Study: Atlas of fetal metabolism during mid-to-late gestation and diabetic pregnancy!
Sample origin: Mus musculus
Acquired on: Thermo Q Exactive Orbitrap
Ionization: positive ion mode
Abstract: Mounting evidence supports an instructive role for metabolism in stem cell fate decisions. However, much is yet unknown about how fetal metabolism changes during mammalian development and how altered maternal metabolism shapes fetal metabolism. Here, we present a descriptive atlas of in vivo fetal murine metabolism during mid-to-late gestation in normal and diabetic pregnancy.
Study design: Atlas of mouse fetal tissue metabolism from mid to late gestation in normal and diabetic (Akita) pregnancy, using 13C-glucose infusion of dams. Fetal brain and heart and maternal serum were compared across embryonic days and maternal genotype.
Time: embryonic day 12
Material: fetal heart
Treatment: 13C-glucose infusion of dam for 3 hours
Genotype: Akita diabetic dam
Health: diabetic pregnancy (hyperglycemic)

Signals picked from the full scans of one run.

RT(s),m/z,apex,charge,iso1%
1388,285.2894,8.5e3,-,-
1388,420.0211,5.4e3,-,-
1392,218.2111,6.9e4,1,11
1392,122.0601,4.2e4,-,-
1392,212.1069,3.9e4,-,-
1392,195.1128,1.6e4,-,-
1392,198.0910,1.0e4,-,-
1395,184.1693,1.9e4,-,-
1395,138.0660,1.6e4,-,-
1395,198.0548,1.2e4,-,-
1395,219.1488,8.6e3,-,-
1395,198.1276,6.1e3,-,-
1399,212.0587,3.2e4,-,-
1399,147.0551,7.2e3,-,-
1399,615.5727,5.2e3,-,-
1399,319.0535,4.6e3,-,-
1399,210.0718,4.2e3,-,-
1402,210.9299,6.9e3,-,-
1406,136.1119,1.0e4,-,-
1406,188.9478,6.5e3,-,-
1406,230.2105,4.6e3,-,-
1410,171.1200,6.1e3,-,-
1410,258.2786,3.9e3,-,-
1410,179.1063,3.6e3,-,-
1413,151.0322,6.1e3,-,-
1413,91.0547,4.2e3,-,-
1417,200.9678,2.7e4,-,-
1417,208.9342,1.8e4,-,-
1417,186.9522,1.5e4,-,-
1417,224.9074,4.9e3,-,-
1417,243.2867,4.4e3,-,-
1420,178.9859,4.0e4,-,-
1420,212.0130,3.8e4,-,-
1420,169.0016,1.1e4,-,-
1420,202.9632,1.0e4,-,-
1420,270.3145,8.6e3,-,-
1420,181.9968,7.8e3,-,-
1420,298.3460,6.4e3,-,-
1420,148.0603,5.6e3,-,-
1420,181.0142,4.0e3,-,-
1420,164.0915,3.5e3,-,-
1424,214.2524,2.1e4,-,-
1424,193.1430,4.6e3,-,-
1428,242.2835,2.4e4,-,-
1428,180.9813,1.5e4,-,-
1428,209.0124,4.5e3,-,-
1431,196.0126,1.3e4,-,-
1431,322.0358,5.9e3,-,-
1431,171.1201,5.5e3,-,-
1435,193.0016,8.7e4,1,7
1435,207.0173,1.2e4,-,-
1435,198.0080,5.3e3,-,-
1435,170.9970,4.6e3,-,-
1435,225.1840,4.0e3,-,-
1435,199.0965,3.8e3,-,-
1435,224.0908,3.5e3,-,-
1435,128.0705,3.1e3,-,-
1438,212.1750,2.3e4,-,-
1438,371.0283,1.4e4,-,-
1438,210.0281,1.3e4,-,-
1438,216.9789,7.7e3,-,-
1438,196.9948,4.8e3,-,-
1438,177.0855,4.1e3,-,-
1438,137.0247,4.1e3,-,-
1438,285.1796,3.8e3,-,-
1442,214.9832,1.8e4,-,-
1442,373.0237,6.2e3,-,-
1442,212.0245,5.5e3,-,-
1442,134.0810,3.4e3,-,-
1442,296.2575,3.3e3,-,-
1446,366.0729,5.9e3,-,-
1446,244.2627,5.3e3,-,-
1446,183.0173,4.1e3,-,-
1446,361.2112,3.8e3,-,-
1446,231.1586,3.5e3,-,-
1446,168.1380,3.4e3,-,-
1449,195.1376,4.2e3,-,-
1449,306.2991,3.8e3,-,-
1456,199.1325,4.0e3,-,-
1460,212.0112,1.4e4,-,-
1464,212.1150,1.6e4,-,-
1464,194.1537,7.0e3,-,-
1464,171.1199,5.8e3,-,-
1464,215.1384,3.9e3,-,-
1464,196.1254,3.3e3,-,-
1471,278.0835,4.3e3,-,-
1471,202.1225,3.9e3,-,-
1471,380.3357,3.7e3,-,-
1471,225.1953,3.5e3,-,-
1474,344.2260,4.1e3,-,-
1478,135.1167,5.3e3,-,-
1478,171.1043,4.4e3,-,-
1482,139.0751,4.4e3,-,-
1482,247.2261,4.2e3,-,-
1485,434.0375,7.2e3,-,-
1485,416.0267,4.8e3,-,-
1485,323.1688,4.4e3,-,-
1485,241.2158,4.4e3,-,-
1489,192.1592,4.4e3,-,-
1489,309.1799,3.9e3,-,-
1489,344.0335,3.9e3,-,-
1492,164.0916,3.7e3,-,-
1496,212.0698,5.4e3,-,-
1496,225.1842,4.9e3,-,-
1496,195.1130,4.6e3,-,-
1496,179.1063,4.5e3,-,-
1496,452.3933,4.4e3,-,-
1496,138.0911,4.0e3,-,-
1499,212.1304,3.0e4,-,-
1499,138.0548,4.2e3,-,-
1499,327.0768,3.9e3,-,-
1499,161.1170,3.8e3,-,-
1503,171.1053,6.2e3,-,-
1503,219.1950,5.2e3,-,-
1503,331.1728,4.2e3,-,-
1503,409.2435,4.0e3,-,-
1506,254.1493,4.7e3,-,-
1506,201.1481,4.7e3,-,-
1506,316.0678,4.6e3,-,-
1506,211.1435,4.6e3,-,-
1506,226.1219,4.3e3,-,-
1506,596.2896,4.1e3,-,-
1506,297.2415,3.8e3,-,-
1510,341.2172,6.4e3,-,-
1510,209.1531,5.2e3,-,-
1510,223.1685,4.3e3,-,-
1513,241.1442,4.3e3,-,-
1517,230.2473,4.9e4,1,15
1517,212.0504,7.4e3,-,-
1521,268.1536,4.5e3,-,-
1524,332.3301,5.2e3,-,-
1524,229.1263,5.1e3,-,-
1524,140.0704,4.4e3,-,-
1527,299.1593,4.8e3,-,-
1527,294.1325,4.3e3,-,-
1527,224.0910,4.2e3,-,-
1531,194.1287,4.3e3,-,-
1531,231.1585,4.1e3,-,-
1535,452.3936,4.4e3,-,-
1535,249.1954,4.2e3,-,-
1535,245.2102,3.8e3,-,-
1538,212.0125,2.3e4,-,-
1538,304.2990,1.8e4,-,-
1538,212.1397,7.8e3,-,-
1538,194.1538,5.9e3,-,-
1538,134.0808,4.1e3,-,-
1542,193.1431,4.1e3,-,-
1545,212.0632,3.2e4,-,-
1545,212.0527,1.3e4,-,-
1549,171.1055,6.3e3,-,-
1549,135.1167,5.7e3,-,-
1549,424.3618,4.8e3,-,-
1549,339.3441,4.6e3,-,-
1549,215.1385,4.4e3,-,-
1549,143.0700,4.0e3,-,-
1549,199.0963,3.9e3,-,-
1552,212.0596,3.8e4,-,-
1552,202.2161,2.3e4,-,-
1552,212.1785,2.3e4,-,-
1552,128.0706,4.8e3,-,-
1552,185.0919,4.0e3,-,-
1556,410.1831,5.4e3,-,-
1556,546.4865,5.1e3,-,-
1556,177.0856,5.0e3,-,-
1556,361.1745,4.7e3,-,-
1556,141.0656,4.5e3,-,-
1563,234.0892,7.2e3,-,-
1563,171.1021,5.2e3,-,-
1563,211.1436,5.0e3,-,-
1563,219.1951,4.9e3,-,-
1563,223.1686,4.8e3,-,-
1563,185.1281,4.5e3,-,-
1563,135.0804,4.2e3,-,-
1563,89.0714,4.0e3,-,-
1566,212.0130,2.8e4,-,-
1566,212.1749,2.5e4,-,-
1566,228.2680,8.9e3,-,-
1566,171.0533,6.8e3,-,-
1566,232.1902,4.6e3,-,-
1566,103.0869,4.2e3,-,-
1566,393.2849,4.0e3,-,-
1569,170.0810,4.2e3,-,-
1569,225.1842,4.1e3,-,-
1569,144.0806,3.9e3,-,-
1573,234.1156,5.5e3,-,-
1576,294.1326,4.5e3,-,-
1583,212.1224,7.1e3,-,-
1583,157.1334,5.4e3,-,-
1587,331.1727,4.7e3,-,-
1587,116.1071,4.5e3,-,-
1587,190.1163,4.1e3,-,-
1590,380.3359,4.5e3,-,-
1590,205.1432,4.5e3,-,-
1594,199.1325,4.6e3,-,-
1594,333.1885,3.9e3,-,-
1597,200.2368,9.6e3,-,-
1597,234.0888,6.8e3,-,-
1600,153.0504,5.0e3,-,-
1600,174.1850,4.9e3,-,-
1600,148.0966,4.1e3,-,-
1600,104.0592,3.7e3,-,-
1600,166.1436,3.7e3,-,-
1604,212.0683,8.0e3,-,-
1604,536.1636,5.2e3,-,-
1604,127.0753,3.8e3,-,-
1607,158.1901,2.9e4,-,-
1607,213.0942,2.3e4,-,-
1607,214.2163,7.1e3,-,-
1607,171.1044,6.5e3,-,-
1607,246.1695,3.7e3,-,-
1611,186.2214,3.8e4,-,-
1611,244.2263,5.0e3,-,-
1611,448.1451,4.8e3,-,-
1614,167.0813,4.0e3,-,-
1618,280.1537,4.7e3,-,-
1618,315.1489,4.7e3,-,-
1618,234.1704,4.7e3,-,-
1621,234.0375,7.1e3,-,-
1621,199.0963,4.3e3,-,-
1621,281.2660,4.0e3,-,-
1624,324.1432,3.8e3,-,-
1628,234.0889,7.7e3,-,-
1628,194.1539,5.2e3,-,-
1628,410.1825,5.1e3,-,-
1628,164.1361,5.0e3,-,-
1628,254.1493,4.3e3,-,-
1631,234.1147,7.4e3,-,-
1631,273.1436,4.2e3,-,-
1631,247.2261,3.8e3,-,-
1635,406.2023,4.0e3,-,-
1635,139.0864,3.5e3,-,-
1638,252.2063,4.3e3,-,-
1638,140.0704,4.1e3,-,-
1642,212.0137,2.6e4,-,-
1642,135.0803,4.6e3,-,-
1645,241.1446,4.8e3,-,-
1645,241.2159,4.3e3,-,-
1648,212.0605,4.8e4,-,-
1648,157.1334,4.1e3,-,-
1662,208.1544,4.4e3,-,-
